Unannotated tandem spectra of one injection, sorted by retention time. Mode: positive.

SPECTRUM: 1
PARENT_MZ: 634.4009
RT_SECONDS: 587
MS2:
99.0779 : 2
108.0818 : 3
115.0693 : 2
157.1150 : 2
255.1410 : 1
313.1855 : 2
331.1964 : 2
333.1713 : 1
353.2152 : 2
371.2235 : 2
388.7288 : 1
389.2347 : 3
447.2763 : 2
463.2711 : 2
504.3050 : 2
505.3160 : 2
516.3152 : 1
563.3558 : 2
579.3639 : 2
620.3844 : 2
623.3662 : 2
631.3871 : 2
631.6306 : 4
631.8799 : 4
631.9431 : 1
634.3987 : 100

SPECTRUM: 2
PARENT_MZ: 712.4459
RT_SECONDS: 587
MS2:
115.0714 : 1
117.0881 : 1
233.1662 : 1
305.1405 : 1
343.1918 : 1
352.7035 : 1
371.2180 : 1
374.2188 : 1
388.2223 : 1
417.2428 : 1
419.2431 : 1
424.2559 : 1
433.2459 : 1
439.2617 : 1
468.2780 : 2
565.3337 : 1
651.4042 : 1
663.7500 : 4
664.0780 : 2
665.4172 : 2
692.7646 : 1
708.5081 : 1
709.4352 : 2
709.5372 : 1
710.4540 : 1
710.7004 : 1
712.4454 : 100

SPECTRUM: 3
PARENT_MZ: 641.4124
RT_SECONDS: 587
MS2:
87.0418 : 32
117.0874 : 100
177.1028 : 33
329.1837 : 34
331.1933 : 31
333.1752 : 30
342.6989 : 29
352.2019 : 48
375.2208 : 28
380.2311 : 39
380.7336 : 33
381.7204 : 30
389.2338 : 54
390.2364 : 41
391.2128 : 60
409.7482 : 59
410.2407 : 52
438.2640 : 48
439.2579 : 56
447.2701 : 86
449.2591 : 46
467.2895 : 28
468.2772 : 32
468.7835 : 39
491.3050 : 29
497.2990 : 36
505.3131 : 28
526.3218 : 36
554.3489 : 30
555.3351 : 36
555.8436 : 29
563.3590 : 42
565.3406 : 34
583.3615 : 29
623.3701 : 31
639.3714 : 33

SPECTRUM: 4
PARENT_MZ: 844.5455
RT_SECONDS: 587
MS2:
115.0698 : 1
117.0867 : 2
159.1513 : 1
175.1234 : 2
186.1203 : 1
244.1563 : 1
273.1753 : 1
313.1879 : 2
387.2256 : 1
389.2298 : 1
429.2642 : 1
447.2765 : 2
448.2801 : 1
484.2844 : 1
505.3141 : 1
563.3573 : 2
564.3578 : 1
621.3965 : 2
677.4301 : 1
679.4427 : 2
680.4327 : 1
712.1151 : 2
737.4713 : 1
738.4767 : 1
790.4841 : 2
790.8272 : 1
791.0532 : 1
791.1660 : 1
819.8430 : 1
841.5472 : 2
841.8785 : 3
842.2189 : 3
842.5358 : 2
844.5475 : 100

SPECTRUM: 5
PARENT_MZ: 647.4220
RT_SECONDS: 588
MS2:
115.0711 : 51
117.0864 : 69
313.1816 : 52
347.1887 : 41
371.2242 : 61
372.2281 : 45
380.2291 : 48
381.2173 : 80
389.2353 : 92
391.2096 : 48
433.2571 : 43
439.2592 : 35
447.2726 : 100
467.2816 : 39
468.2806 : 62
495.3049 : 36
497.8003 : 48
505.3146 : 59
507.2885 : 49
526.3223 : 58
555.8435 : 42
563.3563 : 44
564.3578 : 35
644.0672 : 64
644.4022 : 36

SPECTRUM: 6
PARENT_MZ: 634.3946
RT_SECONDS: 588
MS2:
108.0804 : 2
117.0847 : 1
175.1243 : 1
322.1862 : 1
331.1883 : 1
347.1845 : 1
388.2243 : 1
389.2323 : 3
395.2331 : 1
405.2262 : 1
409.2484 : 1
417.2428 : 1
419.2469 : 1
438.2701 : 1
446.2614 : 2
446.7650 : 1
447.2705 : 3
449.2519 : 1
463.2647 : 1
491.2977 : 1
505.3090 : 4
563.3477 : 1
564.3546 : 1
621.3811 : 1
631.3730 : 2
631.6307 : 1
631.8821 : 2
634.3934 : 100

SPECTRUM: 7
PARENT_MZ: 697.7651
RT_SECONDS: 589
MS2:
87.0415 : 1
108.0794 : 1
117.0846 : 4
133.0790 : 3
144.0708 : 1
244.1575 : 2
313.1866 : 2
333.1693 : 2
388.2212 : 2
389.2265 : 2
391.2100 : 1
403.2271 : 1
405.2241 : 2
424.2399 : 1
446.7696 : 2
453.2689 : 2
463.2603 : 2
505.2993 : 3
593.3657 : 2
637.3835 : 2
648.7472 : 1
649.0670 : 3
649.4058 : 3
651.3964 : 2
695.4163 : 3
697.7646 : 100

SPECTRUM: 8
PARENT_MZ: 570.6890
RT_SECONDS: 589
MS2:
115.0705 : 3
255.1443 : 3
284.7230 : 2
313.1820 : 2
327.2108 : 3
350.7023 : 2
372.2368 : 3
389.2310 : 3
390.2351 : 2
410.2424 : 3
447.2683 : 8
467.2897 : 3
468.2817 : 2
499.1083 : 2
504.3045 : 3
505.3099 : 3
520.4899 : 2
521.1616 : 2
524.3183 : 2
545.3378 : 2
563.3496 : 5
570.6882 : 100

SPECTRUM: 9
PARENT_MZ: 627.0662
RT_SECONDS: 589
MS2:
103.0688 : 31
108.0822 : 46
117.0854 : 58
133.0786 : 35
191.1189 : 48
233.1641 : 38
255.1423 : 38
342.1942 : 41
347.1885 : 48
351.2074 : 33
359.1996 : 39
359.7021 : 40
371.2229 : 58
380.2288 : 64
380.7340 : 36
388.2221 : 43
388.7183 : 31
389.2334 : 100
405.2264 : 64
409.2471 : 51
417.2454 : 35
417.7456 : 38
419.2424 : 39
438.2650 : 32
446.2630 : 74
447.2719 : 83
463.2622 : 36
475.2820 : 56
487.2980 : 33
504.3022 : 53
504.7979 : 30
505.3142 : 66
563.3461 : 46
593.3583 : 36
621.3933 : 32
624.3553 : 33

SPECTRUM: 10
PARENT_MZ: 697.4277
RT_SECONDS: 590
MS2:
99.0762 : 2
108.0814 : 1
115.0741 : 1
117.0843 : 2
133.0792 : 2
175.1260 : 2
313.1781 : 1
338.1855 : 1
345.1938 : 1
367.2067 : 2
388.2267 : 2
403.2370 : 3
409.2408 : 1
417.2376 : 2
419.2402 : 2
425.2438 : 1
439.7610 : 2
446.7686 : 1
449.2561 : 2
461.2632 : 1
468.7731 : 1
475.2742 : 2
497.3026 : 2
504.3140 : 1
505.3066 : 2
521.3031 : 1
648.7389 : 1
649.0665 : 2
665.4002 : 2
678.8831 : 1
695.6436 : 1
697.4287 : 100

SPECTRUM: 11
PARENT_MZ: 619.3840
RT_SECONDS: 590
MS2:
99.0757 : 2
115.0711 : 1
117.0852 : 1
215.1275 : 1
233.1627 : 1
331.1940 : 1
347.1829 : 2
361.2090 : 2
371.2166 : 1
380.2261 : 2
389.2326 : 3
393.9521 : 1
395.2408 : 1
420.2404 : 2
438.2610 : 1
447.2650 : 3
448.2733 : 2
463.2603 : 2
478.2803 : 1
503.2930 : 2
505.3105 : 2
506.3088 : 2
539.9777 : 4
563.3457 : 3
571.0244 : 2
619.3829 : 100

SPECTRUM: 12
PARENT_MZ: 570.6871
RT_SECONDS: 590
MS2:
162.9903 : 2
166.1210 : 2
197.1100 : 2
313.1791 : 2
351.2069 : 2
352.1998 : 2
389.2285 : 4
438.2575 : 3
447.2705 : 5
467.2805 : 3
505.3112 : 2
506.3105 : 2
522.9681 : 2
563.3463 : 6
566.0211 : 2
570.6862 : 100

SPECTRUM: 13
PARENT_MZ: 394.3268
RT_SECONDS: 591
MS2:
45.9907 : 1
73.0966 : 1
90.9708 : 1
104.0956 : 1
106.0593 : 2
107.0429 : 1
108.0469 : 1
132.0768 : 1
134.0900 : 23
135.0948 : 3
147.0455 : 1
148.0524 : 1
149.0513 : 1
159.1146 : 1
165.0057 : 1
191.1552 : 1
226.9405 : 1
244.8517 : 1
252.1800 : 1
279.0023 : 1
282.2136 : 1
303.7160 : 1
310.1134 : 1
322.1763 : 1
322.2339 : 3
323.2447 : 4
324.2475 : 1
325.1372 : 1
325.1675 : 1
325.2486 : 1
335.1932 : 1
338.2098 : 1
338.3232 : 1
347.2000 : 1
355.2317 : 1
394.3264 : 100

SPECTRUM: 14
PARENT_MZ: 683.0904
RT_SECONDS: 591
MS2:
99.0749 : 2
117.0867 : 2
157.1172 : 2
234.1694 : 1
345.1906 : 2
361.2001 : 1
375.2072 : 1
379.2139 : 1
395.2272 : 4
405.2293 : 2
417.2509 : 2
419.2402 : 1
424.2675 : 1
433.2553 : 1
447.2660 : 3
453.2688 : 2
463.2611 : 1
477.2850 : 2
491.2935 : 2
504.2977 : 1
505.3017 : 2
521.3052 : 1
562.3292 : 1
593.3582 : 2
634.3831 : 2
634.7240 : 2
637.3790 : 1
651.3931 : 1
679.4153 : 3
679.6550 : 1
680.4039 : 2
683.0891 : 100

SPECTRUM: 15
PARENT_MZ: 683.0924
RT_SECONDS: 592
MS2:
99.0754 : 2
117.0867 : 2
118.0898 : 1
133.0796 : 1
175.1234 : 1
322.1991 : 1
389.2305 : 3
402.2380 : 1
429.2662 : 1
432.2530 : 1
433.2561 : 2
446.7612 : 1
447.2672 : 2
487.3030 : 1
490.2867 : 2
490.7968 : 1
504.2991 : 1
563.3508 : 1
621.3857 : 1
649.3774 : 1
651.3998 : 1
665.4135 : 1
679.4214 : 2
680.4082 : 1
680.6343 : 1
681.4007 : 1
683.0911 : 100

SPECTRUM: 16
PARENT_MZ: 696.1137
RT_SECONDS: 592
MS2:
115.0718 : 37
117.0856 : 100
133.0821 : 39
144.0715 : 43
380.2296 : 34
388.2210 : 39
389.2373 : 69
396.2217 : 34
421.2207 : 35
425.2373 : 63
433.2559 : 37
438.2608 : 35
447.2750 : 88
454.2598 : 43
460.2834 : 38
483.2869 : 41
505.3090 : 84
541.3176 : 34
549.3248 : 35
561.3350 : 34
563.3459 : 47
621.3935 : 53
657.3953 : 57
679.4221 : 78
692.4214 : 89
692.7570 : 63
693.0901 : 81
693.4207 : 58
693.7682 : 46

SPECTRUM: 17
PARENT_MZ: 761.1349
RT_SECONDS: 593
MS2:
87.0381 : 2
89.0555 : 2
99.0739 : 2
117.0866 : 3
133.0818 : 2
151.0798 : 3
333.1764 : 2
338.1772 : 2
388.7264 : 2
417.7342 : 2
432.7494 : 3
461.2715 : 3
468.2799 : 2
498.2907 : 2
505.3069 : 2
512.2913 : 2
512.8047 : 2
555.8331 : 2
595.3370 : 2
598.8779 : 2
682.7499 : 2
683.4142 : 2
697.7526 : 2
707.4413 : 2
711.4200 : 2
712.1090 : 5
712.4442 : 3
712.7747 : 4
713.0994 : 2
741.7863 : 2
757.4940 : 2
757.7232 : 2
758.1003 : 3
758.7783 : 2
761.1373 : 100

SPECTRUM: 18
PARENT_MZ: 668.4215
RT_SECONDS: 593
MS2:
99.0794 : 2
108.0816 : 3
117.0868 : 2
175.1261 : 1
185.1044 : 1
197.1030 : 2
317.1792 : 1
343.2078 : 1
351.2038 : 1
366.2116 : 1
371.2255 : 2
387.2286 : 1
395.2288 : 1
395.7284 : 1
419.2433 : 2
446.2729 : 1
447.2768 : 4
453.2681 : 2
477.2827 : 3
482.2878 : 1
504.3005 : 2
521.3144 : 2
593.3575 : 1
620.0715 : 1
645.9126 : 1
651.4004 : 2
668.4213 : 100

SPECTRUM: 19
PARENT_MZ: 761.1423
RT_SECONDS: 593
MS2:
99.0766 : 2
115.0721 : 2
117.0837 : 1
133.0820 : 2
144.0717 : 2
158.0875 : 2
173.0934 : 2
309.1633 : 2
349.1760 : 2
363.1808 : 2
374.2034 : 2
374.7090 : 2
379.2166 : 2
394.2256 : 2
396.2246 : 2
432.7641 : 2
446.2689 : 1
454.2601 : 2
461.2888 : 2
468.2799 : 2
477.2873 : 2
497.2956 : 2
555.3423 : 2
567.3137 : 2
637.3865 : 2
639.3773 : 2
667.3976 : 2
695.4271 : 2
706.7836 : 2
707.4342 : 2
712.1093 : 4
712.7600 : 2
713.1305 : 2
739.4450 : 2
761.1430 : 100

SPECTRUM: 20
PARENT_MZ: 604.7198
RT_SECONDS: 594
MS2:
81.0676 : 2
108.0802 : 3
175.1304 : 4
186.1119 : 4
361.2095 : 2
371.2272 : 3
389.2393 : 5
403.2943 : 2
429.2671 : 3
433.2535 : 3
438.2831 : 2
447.2712 : 5
448.2728 : 2
467.2881 : 2
491.2998 : 2
505.3170 : 3
518.3124 : 2
545.3372 : 3
545.8434 : 3
561.3372 : 3
599.1644 : 3
604.7150 : 100

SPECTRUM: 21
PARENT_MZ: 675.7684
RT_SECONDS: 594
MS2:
117.0869 : 100
133.0818 : 56
157.1176 : 40
175.1282 : 53
177.1057 : 37
215.1319 : 34
255.1445 : 33
307.1712 : 38
345.1935 : 35
374.2091 : 51
377.2018 : 62
389.2391 : 64
390.2417 : 44
391.2073 : 46
402.2411 : 48
403.2302 : 65
417.2471 : 38
431.7540 : 55
432.2508 : 62
438.2699 : 62
439.2642 : 39
447.2772 : 53
448.2816 : 41
449.2491 : 38
461.2749 : 79
467.2865 : 72
468.2788 : 57
490.2898 : 52
496.3080 : 48
548.3329 : 34
619.7290 : 35
620.0612 : 39
634.0607 : 33
653.4144 : 36
667.3998 : 42
673.0848 : 71

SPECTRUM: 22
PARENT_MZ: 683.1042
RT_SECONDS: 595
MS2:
117.0875 : 2
157.1195 : 1
197.1075 : 1
206.1341 : 1
233.1712 : 1
313.1868 : 1
371.2252 : 1
374.2130 : 1
380.2302 : 1
389.2377 : 1
409.2535 : 1
435.2426 : 1
438.2756 : 1
447.2794 : 2
449.2545 : 1
461.2736 : 1
489.2912 : 1
490.8041 : 1
505.3248 : 1
563.3597 : 1
568.3459 : 1
621.3979 : 1
622.3963 : 1
679.4348 : 1
680.4407 : 1
683.1042 : 100

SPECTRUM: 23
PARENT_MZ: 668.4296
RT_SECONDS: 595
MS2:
99.0758 : 1
115.0725 : 1
117.0869 : 1
133.0799 : 1
175.1283 : 2
215.1433 : 1
313.1874 : 1
335.1887 : 1
375.2263 : 1
389.2415 : 2
391.2212 : 1
405.2383 : 1
409.2535 : 1
438.2736 : 1
439.2630 : 1
447.2812 : 1
491.3047 : 1
521.3042 : 1
563.3624 : 1
607.3898 : 1
621.4010 : 1
665.4192 : 1
668.4288 : 100

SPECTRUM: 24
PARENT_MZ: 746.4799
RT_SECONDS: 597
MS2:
115.0759 : 1
117.0872 : 1
175.1287 : 1
177.1076 : 2
179.1118 : 1
323.1895 : 1
351.2141 : 1
377.1970 : 1
381.2210 : 1
389.2351 : 1
403.7419 : 1
410.2436 : 1
447.2611 : 1
447.7731 : 1
454.2783 : 1
468.2878 : 1
475.2892 : 1
475.7926 : 1
477.2829 : 1
482.2904 : 1
496.3565 : 1
511.8184 : 1
563.3702 : 1
683.1083 : 1
697.4500 : 1
697.7788 : 2
698.4454 : 1
743.4656 : 1
746.4791 : 100

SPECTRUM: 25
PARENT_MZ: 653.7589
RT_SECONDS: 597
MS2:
115.0729 : 1
117.0886 : 2
157.0953 : 1
157.1182 : 2
175.1292 : 2
186.1238 : 1
233.1702 : 1
347.1958 : 1
351.2166 : 2
375.2328 : 1
380.2339 : 1
389.2412 : 2
391.2296 : 1
405.2368 : 1
417.2491 : 1
429.2676 : 1
438.2784 : 2
446.2751 : 1
447.2802 : 3
459.2969 : 1
460.2767 : 1
463.2749 : 1
467.2849 : 1
482.2985 : 2
505.3257 : 1
506.3289 : 2
563.3652 : 2
620.3947 : 1
621.4053 : 1
651.4177 : 2
653.7571 : 100

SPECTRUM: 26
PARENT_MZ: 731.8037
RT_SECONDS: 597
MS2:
108.0844 : 1
117.0883 : 2
133.0842 : 2
177.1058 : 2
374.2171 : 1
410.2468 : 1
419.2498 : 1
424.2614 : 1
424.7705 : 1
432.2625 : 2
439.2696 : 2
466.2949 : 1
475.2940 : 1
482.2914 : 1
491.3086 : 1
507.3033 : 1
609.3629 : 2
682.7720 : 2
683.1129 : 2
683.4432 : 3
695.4384 : 1
712.4549 : 1
725.4441 : 1
726.4512 : 1
731.8044 : 100

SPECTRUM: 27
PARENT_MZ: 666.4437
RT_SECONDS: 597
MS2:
117.0875 : 60
157.1006 : 43
175.1272 : 44
331.2005 : 47
351.2187 : 60
352.7162 : 50
359.2166 : 39
380.2354 : 50
381.2293 : 68
389.2406 : 89
410.2472 : 88
438.2838 : 59
439.2625 : 100
439.7709 : 46
447.2812 : 83
449.2653 : 41
468.2833 : 68
505.3219 : 73
563.3655 : 71
565.3473 : 50
584.3645 : 47
621.4061 : 57
622.4075 : 44
623.3805 : 57
663.0840 : 97
663.4266 : 61
663.7612 : 81
664.1564 : 49
664.4216 : 55

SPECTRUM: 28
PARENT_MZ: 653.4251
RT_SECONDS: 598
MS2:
108.0831 : 1
115.0724 : 1
117.0882 : 2
133.0845 : 1
175.1299 : 2
313.1910 : 1
347.1972 : 1
351.2193 : 1
371.2315 : 1
380.2368 : 1
389.2438 : 2
431.2613 : 1
433.2666 : 1
438.2801 : 1
446.2784 : 1
447.2838 : 2
475.2892 : 1
504.3160 : 1
505.3215 : 1
521.3130 : 1
563.3647 : 1
576.3538 : 1
621.4097 : 1
653.4241 : 100

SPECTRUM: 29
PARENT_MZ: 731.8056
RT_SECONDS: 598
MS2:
117.0887 : 1
133.0848 : 1
157.1187 : 1
175.1273 : 1
233.1667 : 1
299.1863 : 1
333.1822 : 2
337.2019 : 1
375.2294 : 1
391.2216 : 1
410.2464 : 1
419.2538 : 1
447.7718 : 1
461.2796 : 1
463.2779 : 2
475.8057 : 1
483.2910 : 1
489.3068 : 1
505.3053 : 1
510.3114 : 1
547.3441 : 1
563.3610 : 1
565.3513 : 1
591.3782 : 1
669.4318 : 1
677.4277 : 1
682.7800 : 1
683.4384 : 1
694.1854 : 1
731.8058 : 100

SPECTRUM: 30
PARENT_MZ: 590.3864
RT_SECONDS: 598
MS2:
99.0785 : 2
108.0819 : 2
175.1291 : 2
380.2422 : 1
389.2398 : 5
391.2449 : 1
400.2561 : 1
409.2636 : 2
438.7779 : 1
447.2856 : 3
448.2893 : 2
466.7811 : 1
467.3025 : 2
505.3226 : 3
563.3677 : 2
565.3673 : 1
566.1646 : 1
574.9872 : 1
577.9464 : 1
588.7452 : 1
590.3860 : 100

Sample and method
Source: Mus musculus
Acquired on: maXis
Run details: time: d2 before treamtent; treatment: pHMO in drinking water; method: C18 reverse phase, positive ESI LC-MS/MS; material: feces; treatment stage: Pre-treatment
Accession: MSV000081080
